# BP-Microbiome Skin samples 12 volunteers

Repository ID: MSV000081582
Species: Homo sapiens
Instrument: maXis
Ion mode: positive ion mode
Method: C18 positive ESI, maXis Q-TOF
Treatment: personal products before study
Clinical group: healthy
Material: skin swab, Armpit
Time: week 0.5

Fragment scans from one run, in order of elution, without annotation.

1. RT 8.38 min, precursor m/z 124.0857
mz,intensity
124.086,999
87.929,218

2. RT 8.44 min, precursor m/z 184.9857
mz,intensity
184.982,843
179.981,999
161.969,467
149.196,486
143.962,871
116.974,605
100.113,431

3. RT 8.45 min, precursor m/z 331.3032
mz,intensity
331.307,999
329.193,364
329.160,194
327.827,356
313.285,186
307.890,426
257.155,349
243.912,410
183.161,418
177.168,503
164.131,116
162.907,627
149.058,449
147.997,279
141.163,457
138.886,46
135.091,349
111.061,496

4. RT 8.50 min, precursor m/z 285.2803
mz,intensity
285.282,999
263.886,233
208.890,398
201.989,37
165.157,245
163.079,392
119.071,123
98.059,227

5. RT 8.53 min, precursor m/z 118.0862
mz,intensity
118.164,50
118.086,999

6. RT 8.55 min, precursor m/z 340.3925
mz,intensity
340.392,999
338.341,478
323.200,269
300.849,339
298.327,339
294.944,287
256.823,495
256.269,573
211.108,400
90.973,356

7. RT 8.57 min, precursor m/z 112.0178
mz,intensity
110.015,687
109.052,200
107.011,762
100.940,300
100.012,724
97.012,999
94.946,450

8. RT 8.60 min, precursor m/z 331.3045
mz,intensity
331.300,999
328.821,314
314.306,258
313.303,234
302.254,370
295.283,290
285.805,258
284.804,435
282.842,419
265.886,306
221.132,354
165.116,564
163.910,524
162.909,427
151.094,451
149.065,475
117.069,370

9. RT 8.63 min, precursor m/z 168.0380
mz,intensity
168.040,570
151.007,999
109.050,482

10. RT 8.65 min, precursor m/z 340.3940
mz,intensity
340.392,999
318.873,251
315.379,185
285.977,75
281.766,123
256.877,194
255.210,132
254.871,233
240.250,97
216.922,211
215.942,132
181.944,229
163.074,277
162.909,233

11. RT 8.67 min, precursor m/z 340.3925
mz,intensity
340.394,999
338.341,179
338.282,175
338.173,124
337.110,94
336.034,128
335.404,55
326.213,179
325.219,154
323.311,188
322.314,102
254.243,230
156.142,218
111.119,201
90.977,209

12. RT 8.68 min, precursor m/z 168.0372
mz,intensity
151.010,521
149.021,999
125.089,433
108.843,169
107.052,367

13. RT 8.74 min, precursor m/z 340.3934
mz,intensity
340.394,999
338.831,112
338.294,303
313.848,303
258.908,135
208.910,241
184.894,393
170.960,230
111.130,135

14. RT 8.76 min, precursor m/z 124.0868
mz,intensity
124.115,118
124.087,999
124.038,334
123.131,117
123.089,105
122.853,109

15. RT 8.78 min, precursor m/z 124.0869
mz,intensity
124.135,28
124.086,999
124.037,68
123.951,124
123.091,107

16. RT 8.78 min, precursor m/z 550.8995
mz,intensity
540.498,327
536.990,321
395.239,345
364.786,309
301.221,327
272.195,327
243.173,428
231.203,404
218.917,309
203.169,399
190.162,315
175.139,399
173.153,595
172.918,404
117.963,321
115.112,999
101.074,446
87.977,387

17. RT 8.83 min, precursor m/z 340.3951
mz,intensity
340.395,999
338.111,351
325.230,139
265.922,238
210.162,384
193.967,311
188.123,404
153.823,40
153.070,271
141.071,344
140.079,357
119.980,265
108.091,337

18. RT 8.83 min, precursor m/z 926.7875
mz,intensity
926.782,296
924.024,259
923.023,416
922.129,164
922.007,999
871.719,161
761.878,167
649.590,180
625.438,202
465.368,167
441.274,151
341.240,173
338.945,214
263.234,180
190.909,170
171.098,151
133.086,189
97.097,180

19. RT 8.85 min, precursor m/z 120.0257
mz,intensity
112.014,999
110.015,952
100.027,968

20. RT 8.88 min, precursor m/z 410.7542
mz,intensity
408.786,539
396.419,650
393.738,698
390.817,824
351.178,507
336.806,840
329.253,698
321.294,539
284.878,412
277.858,824
244.079,238
220.978,999
189.015,650
185.883,999
163.963,666
159.112,809

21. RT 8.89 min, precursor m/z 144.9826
mz,intensity
144.980,999
122.063,66
121.966,650
103.956,301

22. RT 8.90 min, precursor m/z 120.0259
mz,intensity
120.025,999
117.523,572
109.520,608
108.525,500
90.505,390

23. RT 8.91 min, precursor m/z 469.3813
mz,intensity
469.383,999
452.350,111
432.456,111
424.727,116
421.346,159
384.843,114
354.790,116
353.801,153
340.799,99
322.796,173
290.830,156
239.160,213
216.927,145
184.898,165
173.150,187
101.058,176
90.976,122
80.947,142

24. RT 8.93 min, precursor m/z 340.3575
mz,intensity
340.355,999
338.403,107
329.315,181
287.060,18
267.200,122
221.975,116
216.922,181
213.144,119
204.054,145
188.216,36
186.103,62
158.932,36

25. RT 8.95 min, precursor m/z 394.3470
mz,intensity
394.343,999
373.187,168
349.812,150
336.792,172
325.169,202
324.266,206
323.259,471
322.307,191
322.255,326
252.166,210
250.165,191
245.940,172
181.157,232
180.892,168
169.055,221
158.962,206
87.976,165
80.949,210

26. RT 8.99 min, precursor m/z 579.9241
mz,intensity
554.452,328
507.380,239
453.293,222
441.302,218
413.321,243
330.261,243
291.258,239
249.874,226
243.175,433
233.180,477
232.132,239
214.156,230
185.133,275
173.185,271
173.154,412
115.113,999
111.119,263
101.096,243

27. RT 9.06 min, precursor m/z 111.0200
mz,intensity
111.023,624
109.018,999
106.114,250
106.014,633
102.066,225
100.013,533
97.009,458

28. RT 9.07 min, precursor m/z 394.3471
mz,intensity
394.348,999
379.295,357
360.754,382
323.265,366
322.254,374
256.966,544
256.075,341
240.906,333
226.967,398
221.880,374
193.190,333
190.899,422
185.894,374
184.884,560
158.987,447
158.967,471
109.077,398
90.979,536

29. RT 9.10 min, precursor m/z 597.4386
mz,intensity
597.436,999
577.374,312
560.404,295
532.748,250
455.510,307
439.951,244
432.854,363
404.238,261
346.800,244
344.250,284
263.706,403
231.191,284
226.952,272
209.186,272
158.961,307
134.092,431
133.086,295
107.963,307

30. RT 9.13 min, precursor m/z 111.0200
mz,intensity
111.019,666
106.014,986
99.131,160
98.021,346
98.006,613
97.011,999

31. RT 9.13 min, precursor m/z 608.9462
mz,intensity
608.938,430
606.952,387
605.988,473
597.947,344
447.295,354
336.770,370
330.232,387
315.732,398
301.211,354
277.220,408
243.172,569
214.154,526
191.913,403
185.130,317
173.154,585
118.092,344
115.112,999
101.090,333

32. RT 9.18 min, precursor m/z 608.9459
mz,intensity
608.942,417
606.473,407
601.428,258
598.459,331
272.195,243
269.724,310
243.178,449
234.203,190
231.196,337
214.157,477
208.919,198
175.137,376
173.152,605
117.090,542
115.130,188
115.111,999
101.094,190
89.062,201

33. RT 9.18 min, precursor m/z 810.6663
mz,intensity
810.661,999
794.622,313
791.590,361
646.377,271
561.468,287
453.340,313
418.312,308
402.960,303
395.868,340
349.266,330
339.219,287
279.080,335
217.189,271
216.922,282
175.126,345
145.122,728
139.038,414
113.064,335

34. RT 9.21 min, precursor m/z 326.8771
mz,intensity
309.227,407
287.876,435
281.917,583
279.907,564
263.880,703
261.901,537
260.946,453
259.087,509
234.903,564
233.896,462
218.870,527
190.901,481
189.008,666
158.964,999
95.086,583
90.976,990
87.046,490
82.946,537

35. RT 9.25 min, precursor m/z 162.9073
mz,intensity
162.908,999
147.065,596
135.968,440
134.964,596
117.957,339
116.972,477
107.071,486

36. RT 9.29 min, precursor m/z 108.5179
mz,intensity
108.519,817
100.507,932
99.507,999
88.000,650

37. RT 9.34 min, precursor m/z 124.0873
mz,intensity
124.153,27
124.137,40
124.087,999
124.037,99
123.964,71
123.089,132

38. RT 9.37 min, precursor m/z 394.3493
mz,intensity
394.351,999
378.916,49
376.270,43
371.853,44
336.275,70
324.268,54
322.294,51
322.258,131
321.253,60
251.179,35
250.155,39
237.145,34
236.139,38
226.956,56
170.961,60
158.960,48
107.973,42
90.975,47

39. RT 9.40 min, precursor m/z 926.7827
mz,intensity
926.785,467
923.018,999
921.993,219
624.623,227
590.855,280
562.406,227
528.371,252
430.714,244
320.173,223
311.293,223
301.084,235
299.066,280
298.788,207
283.253,227
270.839,207
253.286,223
117.094,264
113.131,219

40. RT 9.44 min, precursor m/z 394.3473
mz,intensity
394.351,999
354.390,118
351.167,118
349.196,164
324.268,132
323.252,213
322.253,257
284.811,100
252.169,104
251.162,270
250.158,118
226.951,234
196.144,111
189.117,145
184.893,102
178.946,109
176.976,139
149.021,102

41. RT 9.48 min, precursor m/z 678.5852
mz,intensity
678.592,668
676.704,170
533.844,184
291.258,173
284.819,179
273.196,181
257.235,181
255.233,999
242.219,176
241.222,181
227.227,184
227.198,340
216.918,300
214.169,167
182.956,184
175.139,176
150.991,181
87.042,222

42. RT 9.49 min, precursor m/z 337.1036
mz,intensity
337.105,999
335.305,338
335.178,243
319.192,391
208.904,223
203.058,257
167.927,263
145.084,371
94.896,338

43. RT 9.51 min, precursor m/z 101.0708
mz,intensity
101.071,999
100.507,532
100.079,483

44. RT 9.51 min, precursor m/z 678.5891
mz,intensity
676.261,326
497.249,326
472.730,399
453.789,326
395.216,359
353.870,376
337.223,365
289.108,331
284.268,342
265.210,337
255.233,847
227.201,999
216.954,382
216.922,769
206.892,342
190.023,359
147.011,320
115.109,365

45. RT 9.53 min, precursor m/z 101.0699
mz,intensity
101.104,223
101.072,999

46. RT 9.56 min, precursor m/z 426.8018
mz,intensity
425.286,276
416.298,354
382.768,239
368.868,265
357.886,213
346.227,250
310.838,229
276.873,291
259.055,245
258.886,229
244.847,359
204.066,338
203.132,224
198.154,286
184.914,297
184.890,453
134.999,219
90.974,999

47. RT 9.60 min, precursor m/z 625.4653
mz,intensity
625.463,999
559.793,114
557.761,132
458.898,128
457.341,164
440.965,121
428.806,155
352.795,171
319.757,121
271.262,116
252.136,116
226.956,128
218.956,166
216.922,130
129.983,148
128.147,112
117.090,110
102.108,139

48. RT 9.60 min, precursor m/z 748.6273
mz,intensity
748.632,999
746.537,321
670.458,412
599.410,333
515.108,448
506.334,321
360.758,351
284.809,333
282.255,575
281.248,963
268.235,315
260.167,357
256.050,363
254.221,351
178.167,351
178.141,424
141.092,490
111.077,345

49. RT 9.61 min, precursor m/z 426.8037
mz,intensity
425.294,242
398.833,309
381.882,448
360.924,323
360.241,367
357.198,389
310.126,411
299.083,220
288.835,330
242.862,543
208.909,353
195.969,389
191.899,404
184.895,264
155.073,551
133.086,316
90.978,999
80.943,419

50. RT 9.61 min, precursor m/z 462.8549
mz,intensity
402.031,278
387.121,214
327.241,283
326.892,249
306.897,263
268.968,253
265.203,253
264.976,189
240.139,224
228.963,318
226.948,999
187.121,348
182.895,229
158.964,313
149.021,224
132.985,169
107.965,184
90.977,273

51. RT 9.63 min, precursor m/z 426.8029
mz,intensity
379.884,516
344.815,475
320.853,303
310.837,336
291.065,311
265.954,328
258.019,311
245.847,418
242.851,704
231.972,401
225.072,508
219.032,360
190.910,483
184.901,410
137.988,319
90.976,999
85.100,606
80.945,377

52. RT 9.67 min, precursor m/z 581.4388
mz,intensity
581.435,999
579.433,196
578.333,118
549.469,103
539.145,130
517.437,171
447.349,133
410.751,141
390.782,171
370.790,125
317.918,135
311.219,151
306.893,108
286.969,108
216.919,123
215.180,118
134.090,141
82.944,138

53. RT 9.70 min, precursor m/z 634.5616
mz,intensity
634.556,660
632.312,160
618.565,219
430.915,182
363.189,188
300.863,151
295.873,160
283.842,157
283.266,166
256.236,358
255.234,999
227.200,185
219.152,170
190.909,154
186.892,182
181.947,151
158.969,157
102.072,170

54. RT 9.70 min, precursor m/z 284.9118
mz,intensity
281.900,345
266.142,352
262.896,218
256.896,471
253.919,239
252.907,366
245.289,218
228.897,176
220.857,281
218.867,338
216.929,999
182.895,380
173.983,450
168.913,366
130.071,225
82.949,563
80.948,542

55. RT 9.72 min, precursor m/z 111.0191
mz,intensity
109.017,394
107.015,999
100.010,802
88.004,933

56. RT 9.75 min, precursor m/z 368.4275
mz,intensity
368.426,999
366.318,324
351.238,263
336.785,176
326.874,154
321.088,203
309.060,225
301.947,285
298.874,252
296.901,198
252.877,269
233.027,170
200.959,126
185.174,104
179.124,126
175.039,324
149.053,132
101.058,269

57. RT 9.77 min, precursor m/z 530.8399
mz,intensity
529.308,322
465.720,329
370.343,368
366.775,342
362.910,348
344.767,322
335.088,493
247.242,394
226.952,999
216.957,309
209.031,296
189.052,302
171.140,421
158.987,342
158.964,381
97.109,348
90.979,381
82.944,315

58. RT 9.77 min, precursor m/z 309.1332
mz,intensity
307.290,765
282.876,733
242.864,983
240.914,811
220.845,562
189.128,609
184.887,999
175.956,905
140.903,250
135.144,328
135.103,937
134.021,94
90.975,843
87.974,796
82.941,843
82.049,781
80.943,515

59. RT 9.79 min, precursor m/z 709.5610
mz,intensity
709.561,999
707.213,144
706.964,188
706.579,125
705.629,165
545.280,127
526.326,127
494.744,127
410.853,125
404.915,151
367.251,134
322.840,141
295.902,130
289.143,123
278.904,167
200.954,176
175.139,174
121.102,169

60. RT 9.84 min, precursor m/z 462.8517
mz,intensity
444.189,197
421.383,288
352.338,401
300.891,212
284.820,409
260.949,431
254.896,356
226.985,386
226.953,999
198.854,250
190.026,431
184.882,340
176.978,394
158.964,848
138.900,272
127.145,484
113.132,439
90.974,984

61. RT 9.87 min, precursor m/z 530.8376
mz,intensity
504.965,342
483.680,315
460.752,282
346.789,282
344.881,369
267.093,402
244.850,282
227.968,315
226.947,784
226.859,288
200.948,329
184.900,349
178.164,322
175.031,322
158.967,999
133.086,355
104.009,483
90.977,825

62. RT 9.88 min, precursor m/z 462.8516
mz,intensity
454.818,149
418.836,168
416.792,138
394.883,149
385.331,179
326.884,205
324.871,179
322.803,157
296.862,171
265.192,194
226.953,999
171.077,160
158.964,522
155.973,212
128.149,220
113.134,164
99.115,183
90.979,291

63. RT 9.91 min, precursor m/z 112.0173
mz,intensity
110.015,927
109.020,813
98.009,927
88.003,999
84.876,328

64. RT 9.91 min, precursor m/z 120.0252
mz,intensity
114.983,606
111.027,453
108.515,999

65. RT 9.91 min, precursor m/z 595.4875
mz,intensity
595.494,999
592.508,178
550.746,213
525.820,225
490.797,170
458.774,194
441.077,190
426.306,205
362.925,325
348.787,182
347.804,217
320.861,302
253.872,221
252.879,337
234.154,298
226.954,414
185.894,368
184.888,689

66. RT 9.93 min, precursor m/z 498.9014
mz,intensity
496.375,262
435.209,115
432.762,126
430.919,281
362.922,236
297.846,155
295.942,131
294.939,131
252.872,104
227.956,107
226.953,999
207.161,134
200.950,129
159.968,118
158.963,380
98.856,107
90.979,370
90.095,145

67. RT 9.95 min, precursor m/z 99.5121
mz,intensity
98.006,140
97.028,999
97.010,734
89.019,138
89.002,163
88.022,242
88.003,178
86.944,143
82.018,135
79.020,209
78.998,145
74.943,166

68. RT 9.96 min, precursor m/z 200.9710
mz,intensity
200.975,999
184.988,487
184.965,285
181.974,278
179.979,325
177.962,440
176.979,487
170.976,260
161.967,613
159.966,227
156.983,242
155.973,584
132.968,465
128.947,249
116.973,436
115.964,238
114.956,289
96.936,220

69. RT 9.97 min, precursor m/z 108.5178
mz,intensity
106.018,173
105.011,205
102.038,230
100.013,195
98.961,176
98.013,999
97.880,176
97.026,388
97.010,192
96.007,214
95.014,227
92.954,167
90.943,176
89.002,164
88.024,211
88.000,227
87.004,463
79.018,183

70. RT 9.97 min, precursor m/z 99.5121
mz,intensity
98.007,374
97.028,563
97.010,548
96.009,104
91.028,92
89.003,166
88.022,999
88.001,122
87.002,235
83.994,93
79.017,105

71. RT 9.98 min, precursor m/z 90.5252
mz,intensity
88.106,71
88.072,76
88.023,999
88.002,104
87.977,91
86.895,59
81.015,108
79.019,545

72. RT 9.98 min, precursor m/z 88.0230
mz,intensity
88.023,756
86.006,403
76.936,999

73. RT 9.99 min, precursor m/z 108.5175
mz,intensity
105.014,154
100.013,163
99.948,113
98.933,111
98.013,856
97.024,204
97.008,109
96.010,999
95.011,399
90.948,691
89.961,106
89.002,113
88.952,102
88.890,143
87.003,868
86.006,129
82.995,152
82.910,159

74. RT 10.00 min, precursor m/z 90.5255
mz,intensity
88.022,999
87.973,79
87.004,92
81.011,109
79.017,210
77.996,103
77.018,66

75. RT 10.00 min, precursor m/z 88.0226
mz,intensity
88.023,999
79.018,607
78.998,569
78.000,721
